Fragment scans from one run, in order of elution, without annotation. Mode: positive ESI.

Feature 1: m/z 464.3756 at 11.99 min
m/z: 73.0468,74.0992,88.1164,223.0611,324.9902,341.0246,343.0172,381.2328,429.0883,431.0757,447.1208,464.3813
RelativeIntensity: 7,83,15,16,4,17,62,13,100,27,93,92

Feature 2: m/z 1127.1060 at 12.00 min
m/z: 588.6090,606.6165,786.7681,842.8336,844.8473,862.8609,870.8627,872.8788,888.8742,898.8940,1127.1005
RelativeIntensity: 2,3,3,7,28,4,40,3,4,3,100

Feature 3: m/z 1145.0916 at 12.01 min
m/z: 577.5186,579.5299,605.5537,843.8369,844.8408,845.8513,870.8627,871.8636,1128.1050,1145.0817
RelativeIntensity: 7,3,8,5,4,11,7,22,100,31

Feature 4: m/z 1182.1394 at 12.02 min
m/z: 264.2718,600.6109,602.5195,782.7366,796.7460,810.7751,880.8450,881.7687,882.7548,882.8586,884.7668,884.8766,897.8813,898.8840,899.8852,908.8785,1165.1177,1182.1451
RelativeIntensity: 3,9,3,3,4,14,31,3,6,100,3,24,5,7,9,11,85,42

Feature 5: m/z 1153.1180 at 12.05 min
m/z: 264.2684,606.6199,614.6221,784.7487,812.7841,868.8456,870.8629,872.8763,888.8721,896.8746,898.8893,1153.1167
RelativeIntensity: 3,2,4,4,3,20,57,4,5,28,4,100

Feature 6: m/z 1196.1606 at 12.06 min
m/z: 614.6201,894.8610,896.8783,898.8939,914.8886,1179.1359,1196.1522
RelativeIntensity: 6,32,87,10,3,100,14

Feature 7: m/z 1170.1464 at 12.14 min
m/z: 264.2660,614.6217,784.7522,868.8440,870.8577,872.8723,896.8681,898.8928,1153.1110,1170.1418
RelativeIntensity: 4,6,14,33,57,4,56,4,100,20

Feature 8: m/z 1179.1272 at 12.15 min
m/z: 264.2672,612.6020,614.6196,810.7660,894.8605,896.8746,898.8901,1179.1250
RelativeIntensity: 4,5,8,13,43,100,18,94

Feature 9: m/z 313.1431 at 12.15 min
m/z: 91.0560,149.0244,205.0839,313.1410
RelativeIntensity: 90,100,5,60

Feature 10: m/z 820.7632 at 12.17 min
m/z: 519.4375,521.4557,522.4545,523.4706,547.4707,549.4858,575.5008,577.5204,603.5328,803.7089
RelativeIntensity: 4,85,3,58,100,64,82,18,25,6

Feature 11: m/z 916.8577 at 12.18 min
m/z: 59.0634,88.1133,589.5144,591.5320,601.5150,603.5341,615.5272,617.5500,619.5662,629.5487,631.5654,899.7913,899.8408
RelativeIntensity: 8,19,8,3,13,47,5,100,16,7,6,10,3

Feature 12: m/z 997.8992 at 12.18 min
m/z: 88.1144,116.1441,117.1473,699.6414,825.6732,881.7438,912.8168,920.6661,980.6839,997.8924
RelativeIntensity: 4,4,1,6,1,2,2,3,9,100

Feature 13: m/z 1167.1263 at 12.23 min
m/z: 600.6080,602.6140,620.6331,812.7798,882.8611,884.8703,886.8907,902.8925,910.8923,1167.1261
RelativeIntensity: 4,2,3,4,21,62,3,5,8,100

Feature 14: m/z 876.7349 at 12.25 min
m/z: 575.5039,576.5069,577.5184,578.5232,579.5294,602.5228,603.5343,605.5466,859.7718
RelativeIntensity: 9,8,100,5,9,6,72,4,5

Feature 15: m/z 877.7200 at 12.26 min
m/z: 575.5027,576.5013,577.5186,578.5223,579.5283,580.5338,603.5350,604.5382,860.7735
RelativeIntensity: 4,9,62,100,4,5,35,65,5

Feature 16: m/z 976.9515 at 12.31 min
m/z: 88.1125,563.5381,577.5157,591.5692,605.5475,619.6021,647.6305,649.6482,675.6615,676.6273,677.6770,689.6453,703.6917,705.7083,959.9330
RelativeIntensity: 6,10,6,26,8,4,8,5,17,3,100,10,27,8,14

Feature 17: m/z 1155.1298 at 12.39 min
m/z: 264.2655,575.5048,601.5132,603.5315,614.6288,616.6314,634.6485,652.6625,786.7610,786.7927,804.7791,814.8099,855.7429,870.8586,872.8785,881.7676,890.8969,898.8937,900.9064,916.9071,1155.1318
RelativeIntensity: 1,1,1,2,1,1,2,1,4,1,1,1,1,14,20,1,4,25,1,2,100

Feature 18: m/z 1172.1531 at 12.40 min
m/z: 870.8623,872.8754,898.8962,1155.1310,1172.1572
RelativeIntensity: 15,16,19,100,6

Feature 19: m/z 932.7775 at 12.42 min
m/z: 74.0980,102.1286,575.5016,577.5219,603.5342,604.5396,605.5470,631.5631,632.5639,633.5760,635.5967,659.5942,915.8326,932.7674
RelativeIntensity: 3,6,5,7,41,9,34,33,19,100,5,11,6,56

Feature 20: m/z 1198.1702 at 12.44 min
m/z: 812.7800,896.8774,898.8906,916.9129,1181.1506,1198.1755
RelativeIntensity: 5,36,40,4,100,10

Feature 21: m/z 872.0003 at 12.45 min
m/z: 261.2212,549.4915,550.4928,571.4700,572.4724,573.4827,574.4886,575.5013,576.5062,597.4841,598.4900,599.5020,600.5056,602.5182,836.7036,836.7342,854.7288
RelativeIntensity: 4,5,8,9,18,52,100,28,48,20,42,23,59,4,4,5,69

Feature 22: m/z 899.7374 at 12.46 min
m/z: 577.5134,578.5222,599.5018,600.5054,601.5177,602.5206,603.5322,604.5376,626.5221,864.7510,882.7562
RelativeIntensity: 4,5,44,78,51,100,8,13,4,4,55

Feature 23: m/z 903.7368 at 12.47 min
m/z: 601.5164,602.5214,603.5334,604.5372,605.5454,606.5520,886.7925
RelativeIntensity: 8,14,58,100,8,12,7

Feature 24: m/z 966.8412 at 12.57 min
m/z: 88.1136,327.2253,579.5222,618.5327,666.6450,693.6711,881.7541,883.7520,884.7681,906.7582,908.7701,922.7417,949.8065,966.8475
RelativeIntensity: 5,2,1,1,1,1,34,1,8,4,7,2,1,100

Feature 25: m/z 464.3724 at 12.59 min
m/z: 74.0986,88.1137,207.0283,341.0218,343.0114,343.0305,363.1700,429.0725,431.0960,447.1214,464.3683
RelativeIntensity: 76,13,6,6,15,9,6,7,18,39,100

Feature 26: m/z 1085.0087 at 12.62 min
m/z: 575.4885,577.5146,603.5290,605.5464,675.6467,689.6429,757.7164,761.7421,783.7305,785.7382,787.7390,799.7564,811.7060,811.7713,813.7712,882.7714,904.7258,1085.0187
RelativeIntensity: 2,3,15,2,1,1,2,1,3,28,8,1,2,4,3,3,1,100

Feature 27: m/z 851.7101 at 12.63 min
m/z: 549.4890,550.4900,551.5013,552.5046,577.5178,578.5210,606.5512
RelativeIntensity: 5,10,30,48,53,100,5

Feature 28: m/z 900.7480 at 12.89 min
m/z: 599.5011,601.5166,602.5218,603.5322,883.7718
RelativeIntensity: 5,100,3,54,16

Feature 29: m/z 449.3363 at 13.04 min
m/z: 59.0635,88.1148,449.3368
RelativeIntensity: 44,6,100

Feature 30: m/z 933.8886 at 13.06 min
m/z: 74.0983,88.1139,102.1285,576.5051,577.5156,578.5223,603.5313,604.5378,605.5463,606.5532,631.5649,632.5670,633.5787,634.5839,635.5929,636.5928,651.5370,659.5969,660.5977,851.7087,916.8355
RelativeIntensity: 5,3,9,5,5,6,23,45,22,30,17,37,57,100,5,7,3,6,11,16,8

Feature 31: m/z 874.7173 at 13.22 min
m/z: 575.5023,576.5063,577.5176,601.5179,603.5330,857.7570
RelativeIntensity: 100,3,71,84,18,14

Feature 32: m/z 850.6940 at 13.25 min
m/z: 549.4862,550.4908,551.5017,576.5066,577.5184,578.5228,579.5283,605.5475,850.6951
RelativeIntensity: 9,7,52,8,100,4,6,6,4

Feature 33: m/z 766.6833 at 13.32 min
m/z: 467.4086,493.4231,495.4412,521.4557,523.4690,549.4874,551.5072,577.5174,749.6682,766.6868
RelativeIntensity: 21,30,9,21,3,20,1,18,1,100

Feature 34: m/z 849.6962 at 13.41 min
m/z: 548.4748,549.4860,550.4900,551.5020,552.5054,575.5016,576.5059,577.5184,578.5204,603.5340,604.5363,832.7476,849.6890
RelativeIntensity: 3,52,85,15,22,54,100,22,44,10,23,5,15

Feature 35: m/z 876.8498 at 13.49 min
m/z: 575.5024,576.5061,577.5166,578.5222,579.5275,602.5214,603.5326,605.5456,859.7707
RelativeIntensity: 9,7,100,5,9,6,72,4,5

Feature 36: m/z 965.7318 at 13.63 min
m/z: 327.2201,617.5185,643.5175,879.7319,879.7633,880.7389,881.7382,883.7581,905.7487,907.7687,921.7414,965.7244
RelativeIntensity: 2,3,4,1,2,47,1,26,9,27,7,100

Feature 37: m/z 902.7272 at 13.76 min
m/z: 601.5172,602.5206,603.5323,604.5365,605.5460,885.7856
RelativeIntensity: 14,7,100,3,14,6

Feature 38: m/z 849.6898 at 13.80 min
m/z: 548.4733,549.4842,550.4891,551.5027,552.5049,575.5009,576.5048,577.5163,578.5210,603.5311,604.5366,832.7436,849.6909
RelativeIntensity: 4,55,82,16,23,56,100,24,41,13,22,6,16

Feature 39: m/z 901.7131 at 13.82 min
m/z: 600.5059,601.5183,602.5212,603.5322,604.5372,884.7773,901.7198
RelativeIntensity: 4,54,100,30,50,19,9

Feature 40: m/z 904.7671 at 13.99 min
m/z: 577.5184,602.5211,603.5321,604.5369,605.5457,607.5579,631.5632,887.7971
RelativeIntensity: 8,3,54,30,100,5,9,5

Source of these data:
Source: Homo sapiens
Material: white adipose tissue
Method: positive ion mode
Dose: 1 uM
Time: 7 days
Data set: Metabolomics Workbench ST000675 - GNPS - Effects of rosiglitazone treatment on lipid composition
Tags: Metabolomics Workbench, ST000675, MS analysis
Accession: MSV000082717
